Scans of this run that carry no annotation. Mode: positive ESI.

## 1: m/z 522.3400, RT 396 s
SMALL: 104.1065 / 111.0438 / 457.4032 / 467.3881 / 468.3912 / 485.3982 / 503.4145 / 504.3336 / 504.4138
MEDIUM: 186.0776 / 458.4082 / 486.4025
LARGE: 184.0732 / 185.0767

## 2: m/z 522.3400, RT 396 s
SMALL: 124.9740 / 457.4153 / 458.4854 / 467.4228 / 468.4238 / 502.3154 / 504.9563
MEDIUM: 186.0433 / 485.4205 / 486.4184
LARGE: 184.0796 / 185.0674 / 503.4387 / 504.3471

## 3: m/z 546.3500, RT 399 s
SMALL: 105.1101 / 124.9995 / 181.0262 / 186.0777 / 258.1099 / 528.3359 / 546.3473
MEDIUM: 185.0769 / 527.3333
LARGE: 104.1068 / 184.0733

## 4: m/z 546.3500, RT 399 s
SMALL: 185.0603 / 529.2908
MEDIUM: 184.0643 / 528.2921
LARGE: 527.3269

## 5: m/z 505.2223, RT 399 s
SMALL: 237.2608 / 361.3970 / 362.3759 / 363.3012 / 364.3275 / 385.4023
MEDIUM: 407.3192 / 446.2660 / 468.4674 / 469.4894
LARGE: 445.2265 / 486.5426 / 487.4002 / 488.3658

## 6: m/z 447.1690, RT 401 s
SMALL: 159.0571 / 176.9916 / 215.1032 / 223.0200 / 223.9686 / 241.0499 / 258.9754 / 279.0932 / 280.1082 / 336.1379 / 392.0883
MEDIUM: 335.0177 / 391.0716
LARGE: 447.1646

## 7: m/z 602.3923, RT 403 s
SMALL: 415.3946 / 417.2612 / 459.2057 / 494.3610 / 532.1501 / 543.2877 / 583.4619 / 584.5057 / 593.9080 / 594.5947
MEDIUM: 502.9995 / 542.3638 / 585.4650
LARGE: 544.3849

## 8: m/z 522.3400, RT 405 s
SMALL: 106.1108 / 124.9996 / 258.1101 / 259.1128 / 339.2811 / 503.3340 / 504.3352
MEDIUM: 105.1102 / 186.0777 / 522.3461
LARGE: 104.1068 / 184.0734 / 185.0770

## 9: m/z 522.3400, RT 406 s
SMALL: 185.0872 / 186.0363 / 502.6109
LARGE: 184.0794 / 503.3951 / 504.3572

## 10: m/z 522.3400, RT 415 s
SMALL: 106.1107 / 124.9996 / 258.1099 / 260.1161 / 339.2818 / 461.2031
MEDIUM: 105.1102 / 186.0777 / 504.3357 / 522.3460
LARGE: 104.1068 / 184.0734 / 185.0769

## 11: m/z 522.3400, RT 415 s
SMALL: 185.0365 / 186.0896 / 461.2458 / 502.4593
MEDIUM: 184.0611
LARGE: 503.4131 / 504.3764

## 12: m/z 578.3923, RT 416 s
SMALL: 147.1783 / 165.0467 / 183.1696 / 211.1285 / 279.2645 / 349.4092 / 421.4668 / 422.3765 / 519.4448 / 541.6129 / 542.5387
MEDIUM: 559.4880 / 560.5312
LARGE: 520.3475

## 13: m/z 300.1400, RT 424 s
SMALL: 124.0692
MEDIUM: 128.0620 / 144.0858 / 221.1465 / 226.0316 / 239.1984 / 256.2340 / 264.2358 / 276.7709
LARGE: 207.1404 / 259.1886 / 282.3023 / 283.3211 / 291.1704

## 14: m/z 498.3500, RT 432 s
SMALL: 104.1068 / 105.1101 / 124.9989 / 479.3352 / 480.3343 / 498.3462
MEDIUM: 186.0777
LARGE: 184.0734 / 185.0770

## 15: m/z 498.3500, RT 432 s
SMALL: 125.0408 / 478.7067
MEDIUM: 186.0492
LARGE: 184.0602 / 185.0335 / 479.3636 / 480.3519

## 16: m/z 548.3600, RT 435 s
SMALL: 96.9582 / 106.1103 / 112.8544 / 124.9996 / 255.0319 / 258.1114 / 330.8810 / 530.3519
MEDIUM: 105.1101 / 186.0776 / 548.3615
LARGE: 104.1067 / 184.0732 / 185.0768

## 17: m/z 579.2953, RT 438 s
SMALL: 355.2622 / 376.3687 / 409.1027 / 518.2851 / 519.2714 / 521.1880 / 524.4398 / 543.4737
MEDIUM: 301.1702 / 523.1857 / 542.4728 / 561.4194
LARGE: 465.1530 / 560.4573

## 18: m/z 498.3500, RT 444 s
SMALL: 124.9998 / 258.1099 / 313.2733 / 314.2777 / 315.2799 / 479.3333 / 480.3351
MEDIUM: 105.1101 / 186.0777 / 498.3456
LARGE: 104.1068 / 184.0734 / 185.0769

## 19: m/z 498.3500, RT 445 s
SMALL: 185.0838
MEDIUM: 184.1236 / 480.2952
LARGE: 479.3980

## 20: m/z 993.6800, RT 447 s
SMALL: 480.3359 / 510.3934 / 511.4009 / 512.3895 / 934.6619 / 975.7507
MEDIUM: 478.3568 / 479.3588 / 599.5027 / 601.4713
LARGE: 496.4297 / 497.3773 / 498.3326 / 600.5040

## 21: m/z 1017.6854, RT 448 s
SMALL: 124.9998 / 185.0770 / 258.1102 / 478.3300 / 497.3430 / 504.3457 / 522.3562
MEDIUM: 104.1069 / 496.3406
LARGE: 184.0734

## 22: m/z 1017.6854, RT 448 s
SMALL: 497.0858 / 510.3453 / 523.0377 / 536.3107 / 679.4077 / 958.6351 / 999.6570
MEDIUM: 478.3282 / 504.3118
LARGE: 496.2962 / 522.3146 / 625.4191

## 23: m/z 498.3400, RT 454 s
SMALL: 124.9994 / 258.1092 / 314.2768 / 315.2803 / 479.3326 / 480.3353
MEDIUM: 105.1101 / 186.0776 / 498.3455
LARGE: 104.1067 / 184.0732 / 185.0768

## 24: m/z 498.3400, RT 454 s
SMALL: 104.0745 / 105.0602 / 185.0409 / 186.0468 / 478.4932
MEDIUM: 184.0781
LARGE: 479.3723 / 480.3293

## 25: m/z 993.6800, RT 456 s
SMALL: 124.9999 / 186.0776 / 258.1100 / 313.2730 / 478.3304 / 480.3354
MEDIUM: 105.1101 / 185.0769 / 479.3326
LARGE: 104.1068 / 184.0733 / 496.3401 / 497.3434 / 498.3454

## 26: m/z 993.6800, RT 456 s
SMALL: 480.3456 / 510.3624 / 511.3257 / 512.3281 / 934.5980 / 975.7088
MEDIUM: 478.3185 / 479.3126 / 599.4580 / 601.4462
LARGE: 496.3488 / 497.3436 / 498.3259 / 600.4496

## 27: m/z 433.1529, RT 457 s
SMALL: 159.0633 / 223.0589 / 244.9566 / 271.1982 / 326.7777 / 334.0645 / 414.3040 / 433.1535
MEDIUM: 215.1787 / 279.0668 / 320.9636 / 415.3891
LARGE: 335.1876 / 377.0338

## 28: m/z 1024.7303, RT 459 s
SMALL: 124.9997 / 258.1102 / 313.2740 / 346.3336 / 497.3391
MEDIUM: 478.3298 / 511.3887
LARGE: 104.1068 / 184.0733 / 496.3402 / 529.3992

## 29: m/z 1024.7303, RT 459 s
SMALL: 497.4434 / 510.4246 / 528.5714 / 530.1876 / 543.4617 / 965.8657 / 1006.9877
MEDIUM: 478.3669 / 511.4423
LARGE: 496.4012 / 529.4587 / 599.4695 / 632.5541

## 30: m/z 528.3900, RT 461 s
SMALL: 258.1100 / 345.3276
MEDIUM: 510.3824
LARGE: 104.1067 / 184.0731 / 528.3931

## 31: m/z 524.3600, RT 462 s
SMALL: 185.0787 / 186.0652 / 504.4986
MEDIUM: 184.0645
LARGE: 505.3841 / 506.3583

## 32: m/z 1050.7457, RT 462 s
SMALL: 105.1102 / 124.9998 / 185.0772 / 258.1103 / 339.2898 / 504.3458 / 505.3495 / 511.3891 / 523.3591 / 530.4026
LARGE: 104.1068 / 184.0734 / 522.3564 / 529.3996

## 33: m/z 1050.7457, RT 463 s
SMALL: 523.3558 / 528.4496 / 536.4053 / 543.4581 / 624.8924 / 631.5707 / 991.7737 / 1032.8425
MEDIUM: 504.3924 / 511.4441
LARGE: 522.3938 / 529.4235 / 625.5126 / 632.5590

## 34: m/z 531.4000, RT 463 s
SMALL: 106.1108 / 124.9995 / 259.1135 / 260.1145 / 348.3394 / 512.3926
MEDIUM: 105.1101 / 186.0775 / 513.3943 / 531.4064
LARGE: 104.1068 / 184.0733 / 185.0768

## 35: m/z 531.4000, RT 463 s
SMALL: 185.0865 / 186.1033 / 511.6772 / 514.1644
MEDIUM: 184.0831
LARGE: 512.4759 / 513.4402

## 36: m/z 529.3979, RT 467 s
SMALL: 185.0411 / 513.0103
LARGE: 184.0469 / 511.4417 / 512.3828

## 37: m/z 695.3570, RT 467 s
MEDIUM: 221.0764 / 308.2813 / 358.2582 / 427.2179 / 582.3540 / 585.3259 / 636.3408 / 662.7620 / 687.6121
LARGE: 184.2032 / 669.3123 / 677.5187 / 678.6327 / 686.4784

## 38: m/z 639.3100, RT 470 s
SMALL: 337.0241 / 338.0271 / 339.0289 / 393.0866 / 394.0898 / 395.0917 / 471.1257 / 525.1782 / 581.2427
MEDIUM: 526.1841 / 639.3120
LARGE: 527.1865 / 582.2463 / 583.2490

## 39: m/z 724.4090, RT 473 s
SMALL: 547.4529 / 573.7242 / 655.7946 / 663.5452 / 665.3774 / 675.7440 / 677.2906 / 690.5540 / 705.3401 / 706.6969 / 707.5541
MEDIUM: 637.2712 / 715.4331
LARGE: 638.3609

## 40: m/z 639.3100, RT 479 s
SMALL: 337.0233 / 338.0266 / 339.0255 / 393.0863 / 394.0898 / 395.0907 / 470.1196 / 471.1245 / 525.1802
MEDIUM: 526.1841 / 527.1864 / 582.2454 / 639.3111
LARGE: 583.2486

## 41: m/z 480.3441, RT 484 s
SMALL: 124.9929 / 184.0413 / 419.3104 / 421.4097 / 463.0478
MEDIUM: 181.0045 / 339.2976
LARGE: 104.0697 / 240.0396 / 462.2768

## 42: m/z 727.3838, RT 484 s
SMALL: 95.9858 / 155.9823 / 181.2025 / 205.2127 / 283.1061 / 313.1187 / 653.9984 / 657.7386 / 670.3445 / 727.3823
MEDIUM: 557.2068
LARGE: 369.1824 / 613.2683 / 669.3312

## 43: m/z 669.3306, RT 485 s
SMALL: 227.0471 / 245.0941 / 339.1727 / 370.1859 / 383.1984 / 501.1447 / 614.2747
MEDIUM: 181.0263 / 283.1096 / 313.1203
LARGE: 369.1829 / 557.2075 / 613.2695 / 669.3323

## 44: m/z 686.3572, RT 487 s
SMALL: 174.0304 / 184.0744 / 226.0625 / 457.1532
MEDIUM: 230.0947 / 241.0623 / 245.0944 / 255.2321 / 369.1812 / 468.1407 / 557.1992 / 571.4069
LARGE: 386.2090 / 401.2092

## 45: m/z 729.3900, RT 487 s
SMALL: 189.1958 / 208.0981 / 313.1191 / 393.8286 / 438.8859 / 658.8756 / 670.1885
MEDIUM: 369.1802 / 370.1859 / 371.1876 / 614.2698
LARGE: 615.2780 / 670.3373 / 671.3380

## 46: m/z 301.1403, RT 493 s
SMALL: 172.0991 / 197.9238 / 201.1424 / 217.0468 / 226.1032 / 241.0822 / 259.2848 / 260.2879 / 263.0213 / 283.2671 / 284.2913
MEDIUM: 240.2642 / 245.0200
LARGE: 301.1428

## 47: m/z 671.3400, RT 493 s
SMALL: 283.1088 / 315.1257 / 557.2065
MEDIUM: 181.0260 / 313.1199 / 314.1233
LARGE: 369.1825 / 370.1858 / 371.1883 / 558.2100 / 559.2117 / 614.2722 / 615.2754 / 671.3300

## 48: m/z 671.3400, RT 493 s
SMALL: 369.2302 / 370.2059 / 371.1884 / 557.3031 / 558.2635 / 559.2804
MEDIUM: 613.4962
LARGE: 614.3732 / 615.2863

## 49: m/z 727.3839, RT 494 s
SMALL: 165.9649 / 168.8616 / 282.1414 / 324.8158 / 335.3910 / 553.8230 / 605.3005 / 653.7360 / 658.8181 / 676.2662
MEDIUM: 557.2100
LARGE: 369.1821 / 613.2689 / 669.3312

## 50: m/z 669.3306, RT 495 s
SMALL: 189.0311 / 227.0468 / 245.0941 / 339.1725 / 353.1879 / 383.1981 / 501.1440
MEDIUM: 181.0261 / 283.1095 / 313.1200
LARGE: 369.1827 / 557.2069 / 613.2689 / 669.3317

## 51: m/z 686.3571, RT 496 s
SMALL: 255.2358 / 386.1467 / 429.9128 / 431.0242 / 504.4383 / 569.4642 / 583.1039 / 626.4545 / 627.4189 / 628.3396 / 667.3518
MEDIUM: 571.5535 / 668.3928
LARGE: 669.4103

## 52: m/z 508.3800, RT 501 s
SMALL: 125.0184 / 180.9865 / 199.0699 / 240.0513 / 241.0364 / 332.3436 / 431.3693 / 449.2706 / 450.0700 / 489.3544 / 491.4304
MEDIUM: 184.0847 / 490.3735
LARGE: 104.0535

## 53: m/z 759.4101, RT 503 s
SMALL: 184.0730 / 189.0312 / 241.0624 / 283.2606 / 297.1240 / 301.1565 / 345.1459 / 371.1972 / 645.2859
MEDIUM: 245.0937 / 701.3578
LARGE: 401.2086

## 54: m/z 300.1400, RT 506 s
SMALL: 109.1163 / 111.1512 / 119.0237 / 138.0871 / 251.2120 / 255.1001 / 256.3147 / 264.8604 / 297.9816
MEDIUM: 211.1242 / 215.9787 / 259.0586
LARGE: 240.1580 / 283.2303

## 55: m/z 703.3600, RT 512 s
SMALL: 190.0347 / 247.0994 / 301.1571 / 302.1595 / 372.2020 / 703.3703
MEDIUM: 189.0312 / 241.0627 / 242.0661 / 246.0971 / 403.2146
LARGE: 245.0939 / 401.2090 / 402.2121

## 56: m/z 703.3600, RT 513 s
SMALL: 189.0234 / 190.0208 / 241.0917 / 242.0591 / 245.1158 / 246.0891 / 371.1932 / 372.1607 / 645.3134 / 646.3085 / 647.2958
MEDIUM: 403.0776
LARGE: 401.2964 / 402.1707

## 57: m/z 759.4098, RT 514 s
SMALL: 98.9437 / 189.0310 / 249.9620 / 283.2631 / 301.1558 / 315.1383 / 371.2002 / 442.1515 / 540.3058 / 708.0956
MEDIUM: 241.0628 / 245.0939 / 701.3593
LARGE: 401.2088

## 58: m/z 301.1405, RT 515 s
SMALL: 159.1105 / 187.1453 / 195.1887 / 227.0895 / 231.2617 / 241.0312 / 257.3066 / 258.9656
MEDIUM: 244.8979 / 283.3181 / 284.2840
LARGE: 301.1371

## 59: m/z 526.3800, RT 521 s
SMALL: 104.1069 / 105.1097 / 199.1338 / 274.1870 / 283.2648 / 338.8085 / 343.3132 / 508.3657
MEDIUM: 186.0777
LARGE: 184.0733 / 185.0769 / 526.3769

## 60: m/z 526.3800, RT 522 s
SMALL: 124.9589 / 283.3344 / 327.1431 / 506.4256 / 509.4313
MEDIUM: 186.0544
LARGE: 184.0483 / 185.0529 / 507.4187 / 508.3885

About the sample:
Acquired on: LTQ Velos ETD
Preparation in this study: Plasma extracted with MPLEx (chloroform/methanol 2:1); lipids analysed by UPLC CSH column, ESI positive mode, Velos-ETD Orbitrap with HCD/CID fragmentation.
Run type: pooled QC
Method: LC-MS/MS lipidomics, positive mode
Title: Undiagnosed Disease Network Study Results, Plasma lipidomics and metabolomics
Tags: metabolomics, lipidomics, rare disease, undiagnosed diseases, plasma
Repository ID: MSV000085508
